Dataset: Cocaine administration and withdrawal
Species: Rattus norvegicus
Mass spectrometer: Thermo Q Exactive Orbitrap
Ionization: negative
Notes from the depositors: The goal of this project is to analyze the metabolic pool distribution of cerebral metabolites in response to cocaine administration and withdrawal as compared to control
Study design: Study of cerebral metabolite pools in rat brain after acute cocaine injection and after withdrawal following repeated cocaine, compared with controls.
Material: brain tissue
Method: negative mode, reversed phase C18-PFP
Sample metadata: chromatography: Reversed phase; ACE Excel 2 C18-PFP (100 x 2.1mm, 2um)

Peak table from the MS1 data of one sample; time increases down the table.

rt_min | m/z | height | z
5.26 | 629.3 | 6.1e3 | -
5.26 | 718.2 | 5.7e3 | -
5.26 | 385.1 | 4.2e4 | 1
5.26 | 905.6 | 1.6e4 | -
5.26 | 230.2 | 1.5e4 | -
5.26 | 903.2 | 1.3e4 | -
5.26 | 472.3 | 1.3e4 | -
5.26 | 372.2 | 1.1e4 | -
5.26 | 645.5 | 1.0e4 | -
5.26 | 315.3 | 9.4e3 | -
5.26 | 473.3 | 9.2e3 | -
5.26 | 908.4 | 9.0e3 | -
5.26 | 414.3 | 6.5e3 | -
5.26 | 389.5 | 6.3e3 | -
5.26 | 356.2 | 6.0e3 | -
5.27 | 793.1 | 1.5e4 | -
5.27 | 355.2 | 1.4e4 | -
5.27 | 407.4 | 1.0e4 | -
5.27 | 429.4 | 9.4e3 | -
5.27 | 789.3 | 5.7e3 | -
5.27 | 383.1 | 2.8e4 | 1
5.27 | 309.3 | 1.8e4 | -
5.27 | 634.8 | 1.4e4 | -
5.27 | 307.4 | 1.3e4 | -
5.27 | 852.3 | 1.1e4 | -
5.27 | 962.0 | 7.4e3 | -
5.27 | 362.3 | 6.8e3 | -
5.27 | 674.7 | 5.7e3 | -
5.28 | 831.9 | 3.9e4 | -
5.28 | 852.9 | 2.3e4 | -
5.28 | 395.1 | 1.7e4 | -
5.28 | 846.2 | 1.4e4 | -
5.28 | 902.2 | 1.3e4 | -
5.28 | 583.3 | 1.1e4 | -
5.28 | 491.2 | 8.7e3 | -
5.28 | 449.3 | 7.5e3 | -
5.28 | 889.6 | 6.6e3 | -
5.28 | 992.6 | 5.6e3 | -
5.28 | 870.4 | 5.5e3 | -
5.29 | 409.4 | 2.0e4 | -
